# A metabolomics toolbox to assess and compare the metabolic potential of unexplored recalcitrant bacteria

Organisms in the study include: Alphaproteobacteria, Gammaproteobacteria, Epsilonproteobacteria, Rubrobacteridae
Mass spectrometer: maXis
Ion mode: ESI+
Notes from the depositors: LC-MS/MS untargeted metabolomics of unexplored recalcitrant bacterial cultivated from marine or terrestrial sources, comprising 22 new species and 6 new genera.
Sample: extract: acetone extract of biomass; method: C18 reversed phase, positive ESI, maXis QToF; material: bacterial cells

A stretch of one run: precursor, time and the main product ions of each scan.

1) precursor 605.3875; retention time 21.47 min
TOP, 60-100%: 605.387
MID, 5-25%: 574.369
LOW, 0-5%: 574.868, 311.296, 226.951, 265.963, 90.977

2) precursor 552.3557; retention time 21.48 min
TOP, 60-100%: 552.356
LOW, 0-5%: 549.853, 550.354, 337.310

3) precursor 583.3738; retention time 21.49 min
TOP, 60-100%: 583.374
MID, 5-25%: 552.356
LOW, 0-5%: 552.859, 226.953, 559.016, 242.926, 311.295

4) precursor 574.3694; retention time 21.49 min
TOP, 60-100%: 574.369
LOW, 0-5%: 226.951, 337.311

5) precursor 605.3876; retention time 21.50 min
TOP, 60-100%: 605.388
MID, 5-25%: 574.369
LOW, 0-5%: 574.873, 265.963, 311.296, 226.952, 90.977

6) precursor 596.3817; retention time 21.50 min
TOP, 60-100%: 596.383
LOW, 0-5%: 90.977, 573.355, 226.952, 561.362, 573.688

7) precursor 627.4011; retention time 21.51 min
TOP, 60-100%: 627.401
MID, 5-25%: 596.382, 226.952, 596.882, 90.976
LOW, 0-5%: 216.922

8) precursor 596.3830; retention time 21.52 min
TOP, 60-100%: 596.382
LOW, 0-5%: 226.951, 90.977, 573.358, 573.692, 561.362

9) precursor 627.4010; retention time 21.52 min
TOP, 60-100%: 627.401
MID, 5-25%: 596.383, 226.953, 596.885, 90.976
LOW, 0-5%: 352.898, 612.424, 218.919

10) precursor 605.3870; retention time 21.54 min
TOP, 60-100%: 605.388
MID, 5-25%: 574.370, 265.963
LOW, 0-5%: 226.953, 90.977, 574.871

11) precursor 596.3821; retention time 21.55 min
TOP, 60-100%: 596.383
LOW, 0-5%: 226.952, 573.689, 90.977, 256.963, 573.357, 337.311

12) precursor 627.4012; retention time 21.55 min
TOP, 60-100%: 627.401
MID, 5-25%: 596.382, 226.952, 596.883
LOW, 0-5%: 90.977, 158.965, 612.427

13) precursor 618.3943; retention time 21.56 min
TOP, 60-100%: 618.395
LOW, 0-5%: 226.951

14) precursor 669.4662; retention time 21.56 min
TOP, 60-100%: 669.465
MID, 5-25%: 226.952, 90.977

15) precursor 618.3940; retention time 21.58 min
TOP, 60-100%: 618.396
LOW, 0-5%: 226.952

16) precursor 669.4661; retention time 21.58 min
TOP, 60-100%: 669.466
MID, 5-25%: 226.952, 90.977

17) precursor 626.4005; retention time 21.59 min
TOP, 60-100%: 626.398
HIGH, 25-60%: 226.952
MID, 5-25%: 90.976, 216.923, 218.922, 80.948

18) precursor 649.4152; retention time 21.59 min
TOP, 60-100%: 649.416
MID, 5-25%: 618.396, 226.951, 618.897
LOW, 0-5%: 90.977, 242.924

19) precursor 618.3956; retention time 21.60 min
TOP, 60-100%: 618.395
LOW, 0-5%: 616.399, 226.951

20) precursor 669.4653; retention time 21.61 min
TOP, 60-100%: 669.466
MID, 5-25%: 226.952, 90.977
LOW, 0-5%: 158.965

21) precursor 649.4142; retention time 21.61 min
TOP, 60-100%: 649.415
MID, 5-25%: 618.397, 618.899, 226.951, 412.211, 242.927

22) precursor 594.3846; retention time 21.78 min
TOP, 60-100%: 594.386
MID, 5-25%: 90.976, 226.953
LOW, 0-5%: 256.963

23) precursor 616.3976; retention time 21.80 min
TOP, 60-100%: 616.399
MID, 5-25%: 226.953

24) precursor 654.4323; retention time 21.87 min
TOP, 60-100%: 654.432
MID, 5-25%: 652.423, 226.953, 90.977
LOW, 0-5%: 651.918

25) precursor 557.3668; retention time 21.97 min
TOP, 60-100%: 557.366
MID, 5-25%: 226.952, 216.923, 90.977
LOW, 0-5%: 218.921, 158.964

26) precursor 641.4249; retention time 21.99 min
TOP, 60-100%: 641.423
LOW, 0-5%: 226.951, 639.406

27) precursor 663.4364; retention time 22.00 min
TOP, 60-100%: 663.437
MID, 5-25%: 661.474, 226.952
LOW, 0-5%: 457.363, 90.976

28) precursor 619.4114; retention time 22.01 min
TOP, 60-100%: 619.411
LOW, 0-5%: 226.952

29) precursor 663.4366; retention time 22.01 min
TOP, 60-100%: 663.437
LOW, 0-5%: 226.952, 661.476, 90.976, 256.963, 632.414

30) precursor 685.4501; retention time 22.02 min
TOP, 60-100%: 685.449
LOW, 0-5%: 90.977, 226.952, 683.433

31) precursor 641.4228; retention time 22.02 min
TOP, 60-100%: 641.423
LOW, 0-5%: 226.952, 639.410

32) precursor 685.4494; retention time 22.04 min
TOP, 60-100%: 685.450
LOW, 0-5%: 226.952, 90.977

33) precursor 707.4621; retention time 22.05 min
TOP, 60-100%: 707.463
MID, 5-25%: 226.953

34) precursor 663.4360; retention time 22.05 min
TOP, 60-100%: 663.437
MID, 5-25%: 90.977, 226.952
LOW, 0-5%: 661.476

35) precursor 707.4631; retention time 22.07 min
TOP, 60-100%: 707.463
MID, 5-25%: 226.953, 90.977

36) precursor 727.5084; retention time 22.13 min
TOP, 60-100%: 727.507
MID, 5-25%: 226.952
LOW, 0-5%: 90.976

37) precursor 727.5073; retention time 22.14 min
TOP, 60-100%: 727.509
MID, 5-25%: 226.952
LOW, 0-5%: 90.977

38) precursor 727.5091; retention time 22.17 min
TOP, 60-100%: 727.507
LOW, 0-5%: 226.952, 90.977

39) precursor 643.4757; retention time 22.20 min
TOP, 60-100%: 643.476
MID, 5-25%: 641.423, 641.926, 640.916, 610.406, 226.952
LOW, 0-5%: 610.910

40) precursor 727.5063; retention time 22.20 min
TOP, 60-100%: 727.508
LOW, 0-5%: 226.952, 90.977

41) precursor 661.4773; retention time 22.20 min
TOP, 60-100%: 661.476
MID, 5-25%: 226.952

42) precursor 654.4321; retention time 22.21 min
TOP, 60-100%: 654.432
MID, 5-25%: 226.953
LOW, 0-5%: 90.977

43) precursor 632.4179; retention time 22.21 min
TOP, 60-100%: 632.419, 226.952
HIGH, 25-60%: 90.977, 362.928
MID, 5-25%: 294.939, 158.965, 430.915

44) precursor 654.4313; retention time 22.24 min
TOP, 60-100%: 654.433
MID, 5-25%: 226.952, 620.417

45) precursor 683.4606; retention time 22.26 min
TOP, 60-100%: 683.459
HIGH, 25-60%: 653.449
MID, 5-25%: 654.453, 120.004, 339.328, 298.213

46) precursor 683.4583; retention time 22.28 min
TOP, 60-100%: 683.459
MID, 5-25%: 653.450, 654.450, 120.005, 226.952, 90.977, 413.240

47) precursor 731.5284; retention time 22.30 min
TOP, 60-100%: 731.528
MID, 5-25%: 729.474, 729.977
LOW, 0-5%: 226.952, 90.977, 256.963, 728.969, 698.962

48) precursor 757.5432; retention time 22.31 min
TOP, 60-100%: 757.545
MID, 5-25%: 226.952, 90.977
LOW, 0-5%: 216.922, 352.898

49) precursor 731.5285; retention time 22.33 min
TOP, 60-100%: 731.528
LOW, 0-5%: 226.952, 729.476, 90.978, 728.971, 729.979

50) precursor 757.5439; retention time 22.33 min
TOP, 60-100%: 757.544
MID, 5-25%: 226.952, 90.977

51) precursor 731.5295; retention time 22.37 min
TOP, 60-100%: 731.528
MID, 5-25%: 728.972, 729.470, 226.952
